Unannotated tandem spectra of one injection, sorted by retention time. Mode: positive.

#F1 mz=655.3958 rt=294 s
++++ [over 60%] | 653.3549
+++ [25 to 60%] | 125.0947, 283.1476, 319.1794, 423.2452, 437.2128, 467.2242, 593.3344, 609.3195, 639.3243

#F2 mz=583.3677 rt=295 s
++++ [over 60%] | 581.3240
+++ [25 to 60%] | 117.0682, 175.1491, 189.1095, 193.1203, 277.1772, 381.1878, 395.2051, 423.1978, 580.3118

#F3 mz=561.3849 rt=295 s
++++ [over 60%] | 559.3270
+++ [25 to 60%] | 125.0954, 171.1022, 213.1090, 227.1298, 267.1563, 279.1573, 373.2283, 447.2657, 506.3317

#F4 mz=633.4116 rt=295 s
++++ [over 60%] | 171.1020, 227.1273, 631.3396
+++ [25 to 60%] | 125.0946, 163.1093, 191.1046, 245.1377, 265.1418, 399.2418, 445.2468

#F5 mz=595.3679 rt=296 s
++++ [over 60%] | 125.0946, 593.3312
+++ [25 to 60%] | 123.0789, 149.0618, 209.0775, 375.1750, 407.2044, 409.2223, 435.2090, 437.2334

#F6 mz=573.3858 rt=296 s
++++ [over 60%] | 125.0973, 171.1033, 227.1274, 319.1869, 335.1808, 419.2354, 519.3090, 571.3259
+++ [25 to 60%] | 570.3294, 571.3735

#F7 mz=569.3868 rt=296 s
++++ [over 60%] | 409.2167, 567.2776, 567.3574
+++ [25 to 60%] | 107.0836, 123.0797, 211.0971, 227.1278, 381.2211, 410.2249, 566.3745

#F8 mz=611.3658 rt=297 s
++++ [over 60%] | 423.1978, 437.2133
+++ [25 to 60%] | 211.0941, 424.2020
++ [5 to 25%] | 111.0786, 125.0959, 171.1015, 197.0777, 227.1259, 438.2151

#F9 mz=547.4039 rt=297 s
++++ [over 60%] | 545.3477
+++ [25 to 60%] | 171.0997, 193.1241, 227.1335, 277.1766, 387.2380, 431.2815
++ [5 to 25%] | 217.1438, 359.2435, 433.2882

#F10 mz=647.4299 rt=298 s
++++ [over 60%] | 227.1241, 645.3971
+++ [25 to 60%] | 107.0857, 125.0957, 171.0991, 213.1123, 440.2193, 441.2489, 645.3501
++ [5 to 25%] | 333.1689

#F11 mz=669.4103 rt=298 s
++++ [over 60%] | 667.3367
++ [5 to 25%] | 125.0976, 203.1006, 223.1403, 227.1312, 295.1509, 317.2032, 351.2050, 479.2261, 481.2324

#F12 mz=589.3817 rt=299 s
++++ [over 60%] | 171.1019, 213.1114, 227.1283
+++ [25 to 60%] | 125.0959, 153.0906, 157.0863, 228.1323, 383.2074, 397.2224, 401.2156

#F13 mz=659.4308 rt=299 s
++++ [over 60%] | 227.1282
+++ [25 to 60%] | 163.1102, 171.1035, 265.1425, 397.2187, 415.2331, 453.2468
++ [5 to 25%] | 145.1055, 245.1396, 435.2395

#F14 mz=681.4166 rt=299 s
++++ [over 60%] | 184.0743, 227.1292, 493.2412, 494.2491, 679.3289
+++ [25 to 60%] | 125.0974, 211.0924, 438.2184, 679.3806, 679.4559

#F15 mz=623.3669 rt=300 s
++++ [over 60%] | 435.1983, 437.2180
+++ [25 to 60%] | 125.0966, 209.0774, 227.1274, 436.1962, 621.3932, 623.3711
++ [5 to 25%] | 210.0817, 621.3358

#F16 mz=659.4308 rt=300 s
++++ [over 60%] | 227.1291, 453.2507, 657.3636
+++ [25 to 60%] | 107.0846, 125.0951, 149.0971, 163.1147, 171.1032, 173.0973, 209.1196

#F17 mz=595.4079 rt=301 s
++++ [over 60%] | 409.2194, 437.2150, 593.3266
+++ [25 to 60%] | 125.0952, 211.0948, 227.1299, 410.2191, 495.2661
++ [5 to 25%] | 171.1006, 407.2408

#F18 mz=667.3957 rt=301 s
++++ [over 60%] | 479.2216, 665.3329, 665.4171
+++ [25 to 60%] | 109.0635, 135.0831, 249.1075, 267.1172, 325.1594, 423.2224, 665.3687

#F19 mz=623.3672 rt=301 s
++++ [over 60%] | 209.0787, 435.1973
+++ [25 to 60%] | 123.0816, 211.0934, 227.1269, 436.2041, 437.2175, 620.3806, 621.3932
++ [5 to 25%] | 171.1005

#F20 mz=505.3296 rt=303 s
++++ [over 60%] | 317.1709
+++ [25 to 60%] | 318.1740, 503.3263
++ [5 to 25%] | 119.0837, 121.0671, 154.9955, 159.1153, 211.0906, 267.1582, 319.1862

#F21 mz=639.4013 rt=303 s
++++ [over 60%] | 451.2364, 637.3481, 637.4057
+++ [25 to 60%] | 171.1033, 211.0950, 227.1317, 421.2470, 430.2542, 636.3737, 637.3930

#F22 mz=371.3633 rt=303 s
++++ [over 60%] | 268.2632
++ [5 to 25%] | 123.1166, 161.0985, 173.1339, 178.9860, 189.1370, 220.0173, 268.3081, 269.2696, 369.2131

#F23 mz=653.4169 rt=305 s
++++ [over 60%] | 651.3657
+++ [25 to 60%] | 125.1013, 163.1127, 335.1834, 465.2585
++ [5 to 25%] | 165.1217, 171.0773, 181.1186, 227.1308, 467.2530

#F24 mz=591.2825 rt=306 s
++++ [over 60%] | 137.0591, 205.0507
+++ [25 to 60%] | 160.0515, 175.0759, 189.0907, 203.1052, 247.0589, 589.3326
++ [5 to 25%] | 545.3466, 589.3807

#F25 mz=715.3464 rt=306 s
++++ [over 60%] | 145.0285, 177.0547
++ [5 to 25%] | 117.0334, 137.0601, 146.0307, 149.0594, 178.0576, 247.0607, 327.1537
+ [up to 5%] | 163.0742

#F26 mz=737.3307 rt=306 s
++++ [over 60%] | 135.0759, 145.0294, 151.0726, 407.2416, 421.2368, 493.2355, 543.2091, 735.3823, 735.4242, 735.4775

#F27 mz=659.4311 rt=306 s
++++ [over 60%] | 227.1262
+++ [25 to 60%] | 121.0648, 121.1019, 125.0973, 171.1015, 209.1213, 261.0379, 453.2423, 471.2555, 657.3638

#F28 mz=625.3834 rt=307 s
++++ [over 60%] | 437.2153
+++ [25 to 60%] | 211.0945, 438.2158
++ [5 to 25%] | 125.0960, 171.0997, 212.0997, 227.1287, 228.1329, 439.2223, 622.3958

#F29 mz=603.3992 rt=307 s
++++ [over 60%] | 227.1280, 397.2213
+++ [25 to 60%] | 125.0962, 153.0905, 171.1019, 415.2322
++ [5 to 25%] | 97.1007, 228.1305, 398.2242, 416.2345

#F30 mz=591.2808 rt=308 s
++++ [over 60%] | 137.0606, 175.0743, 205.0507, 589.3600
+++ [25 to 60%] | 161.0615, 188.0849, 209.0752, 247.0567, 589.3233, 589.4045

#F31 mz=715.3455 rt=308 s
++++ [over 60%] | 145.0284, 177.0544
++ [5 to 25%] | 117.0318, 137.0597, 138.0643, 146.0305, 149.0602, 178.0587, 181.1226, 713.4387

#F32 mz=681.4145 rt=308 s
++++ [over 60%] | 493.2423
+++ [25 to 60%] | 173.0974, 184.0730, 211.0947, 227.1266, 267.1180, 437.2137, 494.2491, 679.4066
++ [5 to 25%] | 125.0942

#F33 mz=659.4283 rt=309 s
++++ [over 60%] | 227.1277
+++ [25 to 60%] | 125.0958, 171.1007, 453.2474
++ [5 to 25%] | 107.0834, 163.1133, 181.1223, 191.1064, 209.1161, 245.1396

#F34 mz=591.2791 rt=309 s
++++ [over 60%] | 137.0587, 205.0483
+++ [25 to 60%] | 201.0537, 203.1069, 206.0546, 247.0613, 589.3765
++ [5 to 25%] | 128.0574, 171.0803, 335.2211

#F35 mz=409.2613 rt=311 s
++++ [over 60%] | 105.0691, 153.0924, 160.0935, 186.1025, 195.0011, 255.0859, 271.1638, 290.8582, 300.6762, 377.2336

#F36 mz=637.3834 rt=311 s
++++ [over 60%] | 419.2387, 449.2204, 635.3696, 637.3858
+++ [25 to 60%] | 109.1034, 131.0867, 211.0945, 321.2026, 335.1781, 343.2230

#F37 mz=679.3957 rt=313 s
++++ [over 60%] | 184.0718
+++ [25 to 60%] | 125.0939, 179.1073, 195.1044, 211.0953, 437.2080, 438.2139, 491.2224, 492.2266, 677.4178

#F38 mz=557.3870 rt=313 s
++++ [over 60%] | 107.0899, 125.0966, 171.1041, 189.1303, 245.1273, 291.1879, 293.1797, 373.2009, 375.2161, 555.3409

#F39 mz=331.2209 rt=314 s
++++ [over 60%] | 87.0061, 104.9972, 107.0879, 131.0089, 167.0425, 208.0504, 241.2450, 273.1329, 294.1852, 329.1721

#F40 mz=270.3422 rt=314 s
++++ [over 60%] | 158.1922
+++ [25 to 60%] | 107.0871, 122.0562, 123.0424, 129.0723, 159.1944, 193.1097, 207.1822
++ [5 to 25%] | 156.1689, 168.1418

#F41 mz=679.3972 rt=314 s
++++ [over 60%] | 184.0729, 245.2253, 263.2368, 337.2737, 491.2256
+++ [25 to 60%] | 109.1001, 167.1128, 227.1267, 677.3573, 679.4009

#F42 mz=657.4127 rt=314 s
++++ [over 60%] | 227.1280
+++ [25 to 60%] | 105.0671, 154.1502, 171.1017, 191.1062, 305.1798, 349.1930, 397.2204, 639.3405, 655.3525

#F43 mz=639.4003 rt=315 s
++++ [over 60%] | 211.0935, 227.1293, 451.2290
+++ [25 to 60%] | 125.0964, 157.1039, 415.2335, 437.2102, 438.2167, 637.3538, 637.4022

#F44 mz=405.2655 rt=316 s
++++ [over 60%] | 105.0847, 121.0672, 163.0824, 165.1688, 185.0814, 200.1246, 267.0702, 279.1165, 290.1807, 403.2470

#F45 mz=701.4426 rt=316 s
++++ [over 60%] | 107.0837, 121.1044, 159.1196, 177.0863, 184.0764, 209.1098, 539.3195, 539.3275, 540.3235, 699.4374

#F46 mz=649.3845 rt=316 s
++++ [over 60%] | 211.0927, 647.3932
+++ [25 to 60%] | 163.1128, 193.1202, 249.1106, 267.1567, 333.1988, 335.2164, 461.2352, 629.3481

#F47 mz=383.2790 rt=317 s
++++ [over 60%] | 165.0903
+++ [25 to 60%] | 166.0956
++ [5 to 25%] | 123.9526, 133.0720, 154.1301, 193.0872, 193.1212, 207.1405, 245.1899, 263.2007

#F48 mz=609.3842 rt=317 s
++++ [over 60%] | 119.0870, 160.1196, 175.1108, 267.1581, 421.2135, 467.2257, 607.3451, 607.4141
+++ [25 to 60%] | 399.2349, 606.3405

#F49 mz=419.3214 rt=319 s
++++ [over 60%] | 149.0606, 165.1254, 183.0742, 329.9049, 417.2634
+++ [25 to 60%] | 105.0317, 133.1019, 227.1204, 265.0915, 300.1975

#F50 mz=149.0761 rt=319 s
++++ [over 60%] | 105.0334
++ [5 to 25%] | 106.0365
+ [up to 5%] | 46.9161, 50.9479, 61.0259, 80.9567, 98.9969, 104.9360, 105.9529, 114.8946

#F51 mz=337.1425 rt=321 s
++++ [over 60%] | 105.0349, 106.0413, 117.0060, 147.9901, 152.0661, 161.9874
+++ [25 to 60%] | 119.0974, 160.9890, 179.0049, 249.0722

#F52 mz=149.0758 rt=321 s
++++ [over 60%] | 105.0325
++ [5 to 25%] | 50.0450, 60.9080, 91.0587, 106.0414, 120.0825

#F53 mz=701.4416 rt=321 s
++++ [over 60%] | 539.3200, 540.3296
+++ [25 to 60%] | 227.1282, 387.2137, 699.3951
++ [5 to 25%] | 165.0895, 166.1006, 177.0971, 184.0685, 337.1120

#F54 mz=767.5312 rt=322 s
++++ [over 60%] | 437.2156, 579.3480
+++ [25 to 60%] | 125.0956, 211.0941, 227.1299, 353.2276, 765.4283
++ [5 to 25%] | 397.2207, 580.3522, 749.4462

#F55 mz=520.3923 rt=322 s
++++ [over 60%] | 184.0737
+++ [25 to 60%] | 124.9989
++ [5 to 25%] | 98.9826, 109.1004, 137.0631, 166.0662, 185.0727, 249.1373, 517.3193, 518.3212

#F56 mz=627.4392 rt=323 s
++++ [over 60%] | 171.1033, 227.1290
+++ [25 to 60%] | 107.0843, 125.0975, 337.1038, 347.2249, 397.2258, 439.2667, 625.3284, 625.3607

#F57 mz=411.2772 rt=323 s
++++ [over 60%] | 153.0951, 179.0153, 188.1415, 206.1214, 211.0970
+++ [25 to 60%] | 199.1010, 199.1468, 213.1695, 219.1334, 287.2209

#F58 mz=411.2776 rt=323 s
++++ [over 60%] | 103.0520, 106.0859, 153.0508, 157.1095, 161.1051, 183.1118, 199.1468, 321.1794
+++ [25 to 60%] | 227.0604, 396.2068

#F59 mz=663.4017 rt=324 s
++++ [over 60%] | 249.1103
+++ [25 to 60%] | 125.0950, 437.2064, 475.2314, 476.2296, 661.4022
++ [5 to 25%] | 107.0851, 211.0925, 227.1263, 233.1171

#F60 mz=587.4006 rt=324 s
++++ [over 60%] | 171.1010, 227.1268
+++ [25 to 60%] | 107.0852, 125.0970, 245.1415, 399.2397, 401.2313, 402.2365, 415.2278, 585.3743

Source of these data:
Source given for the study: LapTop
Acquired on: maXis
Study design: 47 runs from 96-well plate positions, measured on a maXis instrument.
Title: LapTop v2
